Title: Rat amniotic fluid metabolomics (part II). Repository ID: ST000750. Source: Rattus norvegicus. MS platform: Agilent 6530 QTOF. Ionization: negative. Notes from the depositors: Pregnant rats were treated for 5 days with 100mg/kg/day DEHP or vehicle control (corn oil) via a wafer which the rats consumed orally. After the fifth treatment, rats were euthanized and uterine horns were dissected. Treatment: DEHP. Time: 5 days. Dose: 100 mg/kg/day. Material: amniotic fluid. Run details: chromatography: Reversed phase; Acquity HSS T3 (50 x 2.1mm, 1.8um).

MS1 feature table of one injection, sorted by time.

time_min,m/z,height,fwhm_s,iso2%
26.28,190.906,8.7e2,4,-
26.30,251.841,9.2e2,14,-
26.31,340.203,1.1e3,27,-
26.31,219.837,1.1e3,5,-
26.32,202.863,8.5e2,4,-
26.33,293.783,1.3e3,18,-
26.33,225.799,1.1e3,34,-
26.34,298.865,9.1e2,5,-
26.35,246.890,1.1e3,19,-
26.37,190.901,1.1e3,6,-
26.37,158.893,1.0e3,38,-
26.38,821.634,1.9e3,7,-
26.38,165.894,1.6e3,5,-
26.38,248.963,1.4e3,30,-
26.38,207.923,1.4e3,20,-
26.39,899.648,1.9e3,7,26
26.39,961.622,9.4e2,8,-
26.39,368.888,8.8e2,10,-
26.40,191.861,3.0e3,210,-
26.40,917.614,1.1e3,7,-
26.40,291.788,1.0e3,31,-
26.40,117.025,9.2e2,122,-
26.42,268.854,1.1e3,12,-
26.45,199.849,1.7e3,10,-
26.48,195.849,1.4e3,15,-
26.48,269.839,1.3e3,19,-
26.48,167.837,9.9e2,20,-
26.49,197.809,2.3e3,17,-
26.49,203.972,9.8e2,10,-
26.49,233.860,9.6e2,16,-
26.50,925.662,3.5e3,8,21
26.50,926.663,2.1e3,7,-
26.50,115.953,1.7e3,15,-
26.50,159.947,1.5e3,20,-
26.50,215.869,1.2e3,6,-
26.50,915.634,1.2e3,8,-
26.50,169.834,1.1e3,19,-
26.50,289.918,1.0e3,19,-
26.50,988.636,1.0e3,9,-
26.50,847.647,3.1e3,8,-
26.50,138.894,1.8e3,45,-
26.50,195.812,1.8e3,17,-
26.50,943.623,1.7e3,8,30
26.50,993.648,1.4e3,7,-
26.50,215.873,8.4e2,21,-
26.51,165.896,2.3e3,35,-
26.51,849.647,1.5e3,8,-
26.51,192.927,1.3e3,62,-
26.51,256.236,1.2e3,17,-
26.52,201.887,3.0e3,15,-
26.52,987.633,1.8e3,8,-
26.53,776.550,3.4e3,6,-
26.53,848.652,1.6e3,9,-
26.53,271.837,1.1e3,43,-
26.53,199.804,1.1e3,15,-
26.53,369.239,8.5e2,24,-
26.54,680.572,1.4e3,6,40
26.54,189.911,9.1e2,12,-
26.55,190.903,9.6e2,9,-
26.55,209.834,1.4e3,56,-
26.58,153.869,2.2e3,222,-
26.58,259.871,1.9e3,120,-
26.58,340.203,1.0e3,39,-
26.60,158.892,1.2e3,29,-
26.60,190.906,9.0e2,4,-
26.61,304.913,2.0e3,66,-
26.61,287.836,1.6e3,41,-
26.61,328.889,9.8e2,21,-
26.62,184.905,1.0e3,4,-
26.62,270.851,1.0e3,27,-
26.63,201.882,2.6e3,5,-
26.63,245.893,1.4e3,78,-
26.64,184.911,9.7e2,7,-
26.65,508.870,8.8e2,5,-
26.66,300.898,1.2e3,5,-
26.66,885.551,1.1e3,32,-
26.66,291.786,1.0e3,11,-
26.67,278.897,9.8e2,4,-
26.68,201.880,2.4e3,17,-
26.70,225.797,9.2e2,6,-
26.70,268.856,1.2e3,12,-
26.70,298.858,1.1e3,5,-
26.71,440.890,1.4e3,6,-
26.71,246.888,1.2e3,21,-
26.71,482.875,1.0e3,110,-
26.71,251.843,8.8e2,13,-
26.71,174.880,8.7e2,5,-
26.73,114.934,1.6e3,123,-
26.74,159.947,1.1e3,5,-
26.75,198.931,3.0e3,228,-
26.75,219.836,1.3e3,24,-
26.75,184.857,8.5e2,20,-
26.77,232.914,1.5e3,32,-
26.78,197.807,1.2e3,9,-
26.78,184.908,9.5e2,4,-
26.79,115.952,9.6e2,11,-
26.80,202.863,8.8e2,19,-
26.81,300.900,9.3e2,10,-
26.82,173.930,2.3e3,7,-
26.82,245.894,1.1e3,3,-
26.84,956.978,8.8e2,22,-
26.84,369.241,8.6e2,17,-
26.87,138.892,1.3e3,4,-
26.89,199.851,2.4e3,75,-
26.89,195.850,1.0e3,15,-
26.90,232.912,1.4e3,11,-
26.90,508.876,1.1e3,79,-
26.90,368.888,9.2e2,6,-
26.90,207.925,8.9e2,8,-
26.91,189.914,1.0e3,4,-
26.92,159.946,1.0e3,8,-
26.93,231.870,2.0e3,95,-
26.93,245.893,1.5e3,36,-
26.93,138.897,9.8e2,9,-
26.94,465.304,1.9e3,56,-
26.95,285.877,1.7e3,34,-
26.95,180.973,9.3e2,23,-
26.95,251.843,9.2e2,14,-
26.96,115.952,1.0e3,9,-
26.97,189.918,1.1e3,4,-
26.97,137.893,1.1e3,95,-
26.97,219.834,1.0e3,4,-
26.97,225.799,1.0e3,49,-
26.98,222.841,1.4e3,17,-
26.98,197.807,1.3e3,9,-
26.98,956.970,8.5e2,7,-
27.00,289.832,1.3e3,49,-
27.00,173.958,1.3e3,7,-
27.00,173.926,2.3e3,7,-
27.01,845.678,1.7e3,9,-
27.03,190.904,1.0e3,25,-
27.03,289.834,8.9e2,2,-
27.04,268.858,1.2e3,14,-
27.05,846.683,1.2e3,12,-
27.05,300.898,1.0e3,40,-
27.05,189.916,9.9e2,13,-
27.05,138.893,1.2e3,10,-
27.05,859.690,1.1e3,12,-
27.05,219.836,1.1e3,19,-
27.06,859.698,1.5e3,9,-
27.06,286.873,8.5e2,4,-
27.07,291.789,1.3e3,26,-
27.07,270.852,9.0e2,6,-
27.08,201.883,2.6e3,12,-
27.08,165.895,1.9e3,45,-
27.08,182.900,1.1e3,62,-
27.08,369.240,9.7e2,23,-
27.08,346.899,8.6e2,35,-
27.10,249.844,2.0e3,27,-
27.10,222.845,1.0e3,6,-
27.11,260.901,1.7e3,40,-
27.12,219.838,1.1e3,7,-
27.13,174.878,9.7e2,21,-
27.13,251.843,8.6e2,20,-
27.13,215.874,8.5e2,5,-
27.14,197.810,1.0e3,10,-
27.14,291.790,8.6e2,9,-
27.15,298.859,1.3e3,19,-
27.15,440.888,1.3e3,98,-
27.17,328.891,1.0e3,47,-
27.18,248.964,1.6e3,95,-
27.20,271.838,8.4e2,11,-
27.21,942.636,2.2e3,8,34
27.21,856.690,1.8e3,7,35
27.21,846.664,1.8e3,7,51
27.22,201.881,2.5e3,9,-
27.22,198.864,9.0e2,48,-
27.22,271.835,8.5e2,13,-
27.23,289.832,1.0e3,25,-
27.24,346.898,9.6e2,4,-
27.25,184.909,1.2e3,11,-
27.26,232.913,1.6e3,46,-
27.26,138.893,1.3e3,11,-
27.26,172.872,9.0e2,10,-
27.28,956.977,9.6e2,24,-
27.28,291.793,8.5e2,6,-
27.29,189.912,9.2e2,8,-
27.30,228.877,8.7e2,15,-
27.31,346.898,1.1e3,13,-
27.31,270.852,9.6e2,7,-
27.33,222.843,1.3e3,24,-
27.34,285.878,1.7e3,31,-
27.35,752.551,2.2e3,7,-
27.35,202.861,9.1e2,6,-
27.35,115.954,8.7e2,9,-
27.36,372.901,1.5e3,143,-
27.36,158.894,8.9e2,10,-
27.37,249.844,1.8e3,85,-
27.38,379.270,1.3e3,18,-
27.38,656.579,1.1e3,6,-
27.38,192.831,8.4e2,11,-
27.40,184.910,1.1e3,5,-
27.40,197.809,9.7e2,14,-
27.40,162.932,8.7e2,12,-
27.40,219.835,1.2e3,17,-
27.44,138.896,1.2e3,10,-
27.44,246.888,1.1e3,35,-
27.45,298.861,1.1e3,10,-
27.45,270.855,9.2e2,13,-
27.45,174.878,8.5e2,10,-
